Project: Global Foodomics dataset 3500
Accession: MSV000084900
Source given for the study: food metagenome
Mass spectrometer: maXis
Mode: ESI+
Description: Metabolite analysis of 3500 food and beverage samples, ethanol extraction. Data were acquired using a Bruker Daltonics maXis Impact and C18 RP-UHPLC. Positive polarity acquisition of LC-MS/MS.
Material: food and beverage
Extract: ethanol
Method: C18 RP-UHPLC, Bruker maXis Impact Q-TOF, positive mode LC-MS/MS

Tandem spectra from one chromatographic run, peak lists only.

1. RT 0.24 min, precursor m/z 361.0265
203.051=100
185.043=37
183.050=10
347.094=9
116.989=7
104.994=6
305.088=6
114.893=6
97.027=6
112.896=5
192.046=5
220.970=5
140.071=5
178.056=5

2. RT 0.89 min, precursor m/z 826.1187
622.028=100
188.071=26
623.034=15
205.097=15
189.074=3
206.100=2
624.042=2
146.062=2
203.052=2
540.008=1

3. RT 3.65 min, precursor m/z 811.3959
274.091=100
204.086=54
186.074=38
292.102=32
751.433=30
167.033=24
215.137=22
126.054=21
197.043=20
144.063=16
752.433=15
138.054=14
256.079=14
275.094=12
179.034=12
650.377=12
308.193=11
211.145=11
215.056=11
168.064=10
196.060=9
183.150=9
121.028=8
638.349=8
232.080=8
733.417=7
495.180=7
182.044=6

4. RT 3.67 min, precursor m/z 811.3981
274.091=100
204.084=41
186.074=35
292.102=32
751.429=30
126.054=21
215.139=21
167.035=20
138.054=19
144.065=19
197.042=18
275.094=16
256.077=11
650.386=11
495.174=11
522.329=11
752.439=11
168.066=11
620.328=9
366.136=8
293.106=8
308.193=8
211.143=8
179.032=8
215.053=7
214.076=7
753.439=7
733.422=7

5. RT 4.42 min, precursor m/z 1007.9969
1007.997=100
415.230=54
211.142=22
183.147=16
325.185=15
416.234=12
212.102=10
535.320=7
422.237=7
318.179=6
905.451=5
234.106=5
951.457=5
845.410=5
546.269=4
906.457=4
845.903=4
950.960=4
800.384=4
998.989=4
212.145=4
905.951=4
147.075=4
205.096=3
800.883=3
846.401=3
791.877=3
951.952=3

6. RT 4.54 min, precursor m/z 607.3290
230.112=100
337.221=28
365.218=19
213.158=19
136.075=18
155.081=17
213.086=17
185.163=15
217.133=13
245.127=12
183.148=11
231.116=10
252.133=10
70.066=9
594.318=8
338.225=8
399.201=7
366.220=7
581.339=6
133.062=5
261.123=5
120.079=5
233.127=4
408.190=4
562.263=4
376.221=4
211.142=3
186.165=3

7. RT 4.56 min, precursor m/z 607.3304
271.058=100
230.112=78
337.219=27
272.062=19
136.074=19
365.216=18
185.164=16
213.158=16
183.148=15
217.133=13
155.081=13
231.114=10
252.133=10
245.126=9
213.084=8
376.224=7
399.199=6
338.228=6
133.060=6
240.166=6
70.066=4
594.313=4
484.290=4
366.219=4
358.210=4
581.352=4
268.166=4
408.191=3

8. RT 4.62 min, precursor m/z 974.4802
274.090=100
245.111=87
583.319=40
292.101=34
827.423=31
167.032=17
204.088=17
584.322=14
275.095=12
246.114=12
455.264=11
197.044=9
751.425=9
828.424=9
186.076=9
342.179=8
585.319=7
495.181=7
373.164=7
121.029=7
472.287=6
138.054=6
226.118=6
293.108=5
215.052=5
256.078=5
232.078=5
179.029=4

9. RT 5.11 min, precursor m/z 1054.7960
428.212=100
292.127=86
136.074=69
244.093=63
647.336=62
226.117=60
299.169=59
354.174=51
928.492=49
227.174=48
405.210=46
157.132=45
421.168=40
541.292=38
1042.535=38
441.305=37
761.423=36
907.475=36
389.179=35
183.148=33
429.213=31
86.096=28
357.171=28
464.751=27
761.922=27
518.295=27
530.342=27
1054.793=26

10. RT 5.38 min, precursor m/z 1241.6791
441.304=100
1151.689=79
864.449=76
734.369=76
1131.576=73
730.949=62
920.988=59
808.399=56
807.905=56
921.493=54
864.944=54
649.322=53
731.448=53
1131.065=52
1132.073=44
1152.689=43
734.871=43
1241.672=43
722.846=42
649.821=39
211.143=39
421.169=35
779.393=35
1094.662=35
261.120=35
233.127=31
723.353=31
613.802=30

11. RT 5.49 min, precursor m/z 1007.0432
475.220=100
583.321=97
300.190=71
227.101=71
326.170=56
340.159=49
453.242=38
638.350=37
201.123=36
455.263=35
199.107=33
249.125=32
584.324=31
342.182=30
476.224=28
933.537=25
968.019=25
463.254=24
908.477=22
968.517=22
296.196=22
809.418=21
226.119=20
609.337=18
537.297=18
707.371=17
639.346=16
834.469=16

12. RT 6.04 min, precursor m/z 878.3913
308.123=100
309.126=18
326.133=14
456.687=5
593.257=3
457.188=3
327.136=3
590.249=2
310.129=2
590.750=2
594.260=1
447.681=1

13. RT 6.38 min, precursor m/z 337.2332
337.232=100
335.216=21

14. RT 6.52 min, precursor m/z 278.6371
184.072=100
104.107=37
154.942=27
112.991=21
124.999=21
198.968=20
136.929=20
180.958=18
131.000=18
216.977=15
172.953=15
162.944=10
149.011=10
228.976=10
166.064=10
139.029=9
118.920=8
240.097=8
185.075=7
210.960=7
91.058=6

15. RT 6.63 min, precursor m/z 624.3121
622.025=100
312.157=23
227.068=14
540.002=11
112.075=6
313.161=4
558.013=4
477.986=4
475.990=2
199.073=2
228.072=2
169.063=2
393.970=2
455.981=2
415.969=2
413.976=1
331.950=1
197.059=1
541.007=1
351.958=1
164.106=1

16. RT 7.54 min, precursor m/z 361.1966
361.198=100
361.245=9

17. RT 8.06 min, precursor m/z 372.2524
135.043=100
372.252=54
136.048=14
112.074=10
86.094=6
154.119=5
250.210=4

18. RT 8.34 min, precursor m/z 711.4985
367.244=100
708.507=22
368.249=21
306.277=12
709.508=6
369.254=4
708.400=3
257.211=2
365.104=2
307.281=2
707.479=1

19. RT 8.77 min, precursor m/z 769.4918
195.002=100
184.072=44
769.498=22
575.502=21
576.507=8
196.005=6
597.483=6
601.512=5
146.981=4
577.507=4
767.476=4
598.485=3
599.489=3
615.496=3
306.277=3
603.523=3

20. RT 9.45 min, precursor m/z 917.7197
917.716=100
637.477=11
319.222=8
599.498=6
638.479=5
598.485=5
621.482=4
600.507=4
597.497=2
601.507=2
263.234=2
878.728=2
261.223=2
320.223=2
337.270=2
335.257=1
879.720=1
301.220=1
639.481=1
163.149=1
782.553=1
914.735=1
243.211=1
616.505=1
123.118=1
605.538=1
107.084=1

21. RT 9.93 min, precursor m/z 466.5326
466.533=100
242.280=4

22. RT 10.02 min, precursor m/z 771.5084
195.002=100
184.073=60
771.508=51
433.235=28
601.516=25
164.008=24
459.244=22
768.548=18
339.285=18
769.497=17
629.551=16
769.549=14
120.966=14
441.233=14
631.562=13
605.546=13
577.518=12
575.507=12
603.532=12
460.247=10
602.515=10
627.540=9
434.234=9
313.271=9
628.527=8
725.510=8
576.499=8
263.235=7

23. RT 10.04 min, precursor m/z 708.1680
708.167=100
313.275=24
357.072=11
223.061=11
358.070=11
355.070=11
314.273=10
359.033=9

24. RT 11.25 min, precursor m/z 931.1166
931.115=100
591.363=5
649.414=5
907.612=5
475.285=4
617.532=4
762.511=4
765.479=4
601.522=4
928.631=4

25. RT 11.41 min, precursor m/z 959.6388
959.637=100
649.419=7
901.714=7
765.493=6
475.279=5
591.368=4
823.550=4
905.765=4
939.602=4
957.170=4
707.465=4
766.483=4
203.128=4
533.336=3
957.644=3

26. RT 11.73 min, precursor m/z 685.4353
685.435=100
417.243=2

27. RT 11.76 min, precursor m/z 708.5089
607.389=100
551.327=92
663.451=83
495.265=69
608.392=49
552.330=40
664.458=40
496.267=20
665.460=9
439.201=9
553.328=9
609.397=8
705.463=4
705.791=4
497.271=4
666.460=4
551.242=3
440.207=3
554.331=3
706.132=3

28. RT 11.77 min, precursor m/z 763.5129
101.071=100
459.247=15
184.071=10
102.073=9
437.200=8
763.502=7
339.287=3
760.597=3

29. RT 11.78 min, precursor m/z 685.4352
685.434=100
609.398=1

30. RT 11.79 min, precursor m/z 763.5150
101.071=100
459.247=13
184.073=11
102.074=4
437.204=4
308.291=2
438.202=2

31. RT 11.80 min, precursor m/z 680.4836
551.326=100
607.393=85
495.265=84
608.395=45
552.329=44
663.445=43
439.202=28
664.457=20
609.392=14
440.204=12
677.433=12
496.265=12
481.307=12
423.257=8
497.274=8
677.481=7
592.363=7

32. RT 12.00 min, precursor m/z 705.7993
705.798=100
607.387=16
495.270=15
551.326=15
481.301=13
663.457=13
690.481=13
496.268=10
439.206=8

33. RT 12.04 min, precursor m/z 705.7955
705.796=100
690.464=11
663.462=9
539.340=7
495.265=7
607.386=7
690.128=7
452.282=6
475.287=6
423.764=6
671.440=6
551.331=5
649.411=5
691.127=5

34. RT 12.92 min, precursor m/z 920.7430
920.742=100
319.224=9
639.490=7
623.505=4
918.714=4
601.509=4
637.486=3
917.715=3
638.492=3
261.220=3

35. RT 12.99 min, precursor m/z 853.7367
853.728=100
597.488=40
598.491=20
541.463=8
499.381=6
313.274=6
523.448=4
239.239=4
615.501=4
313.249=4
163.148=4
741.605=4

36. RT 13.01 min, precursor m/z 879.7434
879.744=100
597.488=35
599.500=10
598.493=10
615.487=5
541.457=5
523.448=5
877.728=4

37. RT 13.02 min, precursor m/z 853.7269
853.727=100
597.488=64
598.493=15
851.533=11
541.459=11
313.277=9
523.450=9
599.496=7
741.609=6
615.497=5
613.497=5
755.613=5
275.236=5

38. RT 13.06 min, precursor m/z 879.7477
879.746=100
597.487=32
598.495=15
541.459=8
599.500=7
339.298=7
523.453=7
601.517=4
614.485=4
265.253=4
615.494=4
524.470=4
95.087=3
249.220=3
477.385=3
600.502=3
613.488=3
489.401=3
542.466=3
403.355=3
505.412=3
753.634=3
247.242=3
229.192=3

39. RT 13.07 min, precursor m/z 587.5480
587.549=100
587.452=3
